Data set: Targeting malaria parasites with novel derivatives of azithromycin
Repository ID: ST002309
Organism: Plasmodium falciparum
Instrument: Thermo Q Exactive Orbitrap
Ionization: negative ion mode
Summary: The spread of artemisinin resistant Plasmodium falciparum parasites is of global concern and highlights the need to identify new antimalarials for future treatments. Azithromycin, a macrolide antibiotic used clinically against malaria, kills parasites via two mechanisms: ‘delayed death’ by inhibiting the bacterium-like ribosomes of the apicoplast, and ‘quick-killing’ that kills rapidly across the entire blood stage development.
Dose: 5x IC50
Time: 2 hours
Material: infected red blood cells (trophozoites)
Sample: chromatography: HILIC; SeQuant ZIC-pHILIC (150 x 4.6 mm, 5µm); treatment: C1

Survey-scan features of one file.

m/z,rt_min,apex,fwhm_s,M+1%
506.833,7.05,1.0e6,130,-
100.986,7.19,2.9e6,23,-
171.012,7.32,2.9e5,11,-
154.088,7.37,3.3e5,18,-
193.051,7.40,1.2e6,9,16
237.125,7.40,9.5e5,16,12
293.176,7.42,1.3e6,50,21
115.077,7.43,1.3e6,7,-
114.936,7.45,5.7e5,8,-
171.067,7.45,5.4e5,6,-
221.082,7.45,5.4e5,41,-
253.218,7.45,3.6e5,25,-
116.935,7.45,2.9e5,10,-
517.274,7.45,2.4e5,8,-
487.306,7.46,2.4e6,6,29
391.286,7.46,1.3e6,6,25
557.295,7.46,9.4e5,6,25
495.293,7.46,9.1e5,8,31
619.295,7.46,4.2e5,6,-
579.276,7.46,4.0e5,6,20
143.108,7.46,3.8e5,22,-
497.335,7.46,2.8e5,6,-
288.157,7.46,2.7e5,8,-
260.130,7.46,2.6e5,4,-
157.087,7.46,2.5e5,5,-
225.161,7.48,9.1e7,5,13
451.329,7.48,7.7e7,6,28
513.330,7.48,5.0e7,6,35
739.499,7.48,2.7e7,5,44
677.497,7.48,2.5e7,5,42
473.311,7.48,5.1e6,6,23
761.481,7.48,2.9e6,5,48
527.346,7.48,2.9e6,5,26
535.312,7.48,2.3e6,6,26
699.479,7.48,2.1e6,5,42
229.156,7.48,1.6e6,5,-
753.515,7.48,1.2e6,5,58
783.461,7.48,7.8e5,5,50
271.167,7.48,6.4e5,5,-
159.103,7.48,5.4e5,5,-
261.138,7.48,5.0e5,5,-
147.043,7.48,4.6e5,5,-
287.162,7.48,4.5e5,5,-
597.311,7.48,4.0e5,5,-
845.462,7.48,3.7e5,6,61
823.480,7.48,3.0e5,5,-
965.665,7.48,3.0e5,5,-
186.114,7.48,2.4e5,7,-
207.150,7.48,2.4e5,5,-
101.061,7.49,1.2e6,4,-
599.321,7.49,1.1e6,5,26
371.060,7.49,6.7e5,4,-
143.072,7.49,5.8e5,5,-
157.051,7.49,5.5e5,5,-
283.119,7.49,4.0e5,5,-
135.045,7.49,3.4e5,5,-
713.474,7.49,2.7e5,4,-
903.665,7.49,2.5e5,7,-
721.463,7.49,2.3e5,6,-
208.065,7.51,3.0e7,5,7
660.402,7.51,1.8e7,4,35
121.030,7.51,1.4e7,4,8
353.049,7.51,1.2e7,5,22
528.268,7.51,5.8e6,4,26
474.236,7.51,2.5e6,3,26
172.135,7.51,1.7e6,5,-
886.570,7.51,1.5e6,3,62
190.055,7.51,1.3e6,3,-
236.615,7.51,1.1e6,3,-
224.166,7.51,1.1e6,4,-
231.135,7.51,1.0e6,4,-
129.056,7.51,8.6e5,3,-
270.065,7.51,7.5e5,4,-
201.125,7.51,6.4e5,3,-
233.103,7.51,6.2e5,4,-
550.251,7.51,5.7e5,3,-
434.234,7.51,5.6e5,3,-
375.031,7.51,4.6e5,4,-
187.109,7.51,4.3e5,6,-
667.925,7.51,3.4e5,3,82
376.032,7.51,3.3e5,3,-
170.082,7.51,3.1e5,4,-
133.087,7.51,3.0e5,3,-
187.098,7.51,2.9e5,5,-
152.072,7.51,2.9e5,5,-
134.047,7.51,2.8e5,3,-
454.231,7.51,2.5e5,3,-
147.066,7.51,2.3e5,4,-
496.219,7.51,2.3e5,3,-
292.048,7.52,1.8e6,4,-
248.058,7.52,1.4e6,4,-
138.056,7.52,1.3e6,4,-
354.022,7.52,8.1e5,4,-
314.030,7.52,6.6e5,4,-
419.994,7.52,5.2e5,5,-
143.035,7.52,3.2e5,4,-
227.140,7.52,3.0e5,4,-
459.987,7.54,2.3e5,6,-
100.986,7.59,3.6e6,5,-
100.986,7.67,3.9e6,5,-
116.929,7.67,2.6e5,150,-
100.986,7.88,4.7e6,15,-
267.147,7.88,2.8e5,29,-
308.126,7.89,2.4e5,19,-
217.120,8.02,4.0e5,50,-
613.390,8.13,6.2e6,16,39
635.371,8.13,5.9e5,14,37
781.355,8.13,2.6e5,13,-
675.390,8.15,1.9e6,16,40
697.372,8.17,9.7e5,14,38
100.986,8.26,5.3e6,16,-
100.986,8.47,5.3e6,8,-
559.815,8.50,3.8e5,126,-
389.878,8.50,3.2e5,77,-
100.986,8.62,5.7e6,9,-
100.986,8.79,6.0e6,12,-
367.882,8.79,1.6e6,166,-
665.779,8.87,3.9e5,131,-
1014.672,8.89,2.7e5,167,-
1036.655,8.91,2.8e5,122,-
100.986,9.00,6.7e6,19,-
930.691,9.13,6.8e5,162,-
100.986,9.31,7.4e6,11,-
685.777,9.31,3.8e5,98,-
771.743,9.31,2.9e5,95,14
347.886,9.32,2.0e6,166,-
612.797,9.32,1.4e6,172,-
579.812,9.32,4.4e5,125,-
791.742,9.32,2.4e5,88,-
824.726,9.34,1.3e6,165,-
738.759,9.34,3.1e5,92,-
718.761,9.35,6.2e5,124,13
632.795,9.48,2.8e5,105,-
100.986,9.51,7.7e6,9,-
89.024,9.53,7.6e5,12,-
908.708,9.53,2.6e5,169,-
100.986,9.59,7.6e6,5,-
89.024,9.64,1.3e6,14,-
100.986,9.67,7.6e6,6,-
164.072,9.72,6.6e5,17,14
415.184,9.72,6.2e5,17,21
100.986,9.77,7.8e6,6,-
135.031,9.86,5.4e5,12,-
228.956,9.94,3.1e5,188,-
100.986,9.96,8.0e6,10,-
162.960,9.96,3.9e6,109,-
546.824,9.96,4.4e5,344,-
229.936,9.96,3.2e5,155,-
100.986,10.07,8.3e6,7,-
356.905,10.07,4.4e5,177,-
462.869,10.07,2.6e5,43,-
184.968,10.15,6.2e6,214,-
250.940,10.15,2.5e5,90,-
246.943,10.17,2.6e5,164,-
128.035,10.23,3.5e5,19,-
100.986,10.24,8.4e6,12,-
145.984,10.26,4.0e5,30,-
401.871,10.26,3.0e5,171,-
130.087,10.29,1.2e6,14,7
96.988,10.32,3.4e5,190,-
189.943,10.38,4.1e5,159,-
100.986,10.40,8.0e6,10,-
488.918,10.40,4.4e5,28,-
576.967,10.43,7.8e5,19,-
260.077,10.45,1.4e6,16,-
471.002,10.45,1.4e6,19,-
603.137,10.45,4.3e5,13,27
638.967,10.45,2.7e5,19,-
365.038,10.46,4.7e6,18,12
343.056,10.46,2.7e6,16,10
405.031,10.46,2.1e6,19,-
497.173,10.46,1.1e6,12,-
303.064,10.46,8.9e5,16,13
449.021,10.46,8.7e5,16,12
237.051,10.46,5.7e5,9,-
237.117,10.46,5.5e5,15,-
237.124,10.46,3.4e5,13,-
435.935,10.46,2.9e5,27,-
682.931,10.46,2.6e5,18,-
616.987,10.46,2.4e5,11,-
299.092,10.48,1.8e6,16,11
475.191,10.48,7.4e5,11,24
554.985,10.48,7.2e5,19,22
510.992,10.48,4.1e5,20,-
237.092,10.49,7.5e7,16,8
259.074,10.49,1.5e7,16,-
299.066,10.49,5.0e6,17,11
533.003,10.49,7.9e5,16,17
519.155,10.49,7.6e5,11,-
427.039,10.49,6.5e5,16,16
660.949,10.49,4.7e5,21,-
625.119,10.49,3.9e5,11,24
915.598,10.49,3.6e5,11,71
689.428,10.51,2.9e6,13,41
277.084,10.51,7.5e5,14,8
261.069,10.51,6.5e5,16,10
257.058,10.51,6.0e5,20,-
387.046,10.51,2.9e5,17,-
367.033,10.51,2.8e5,13,-
237.112,10.52,3.9e5,14,-
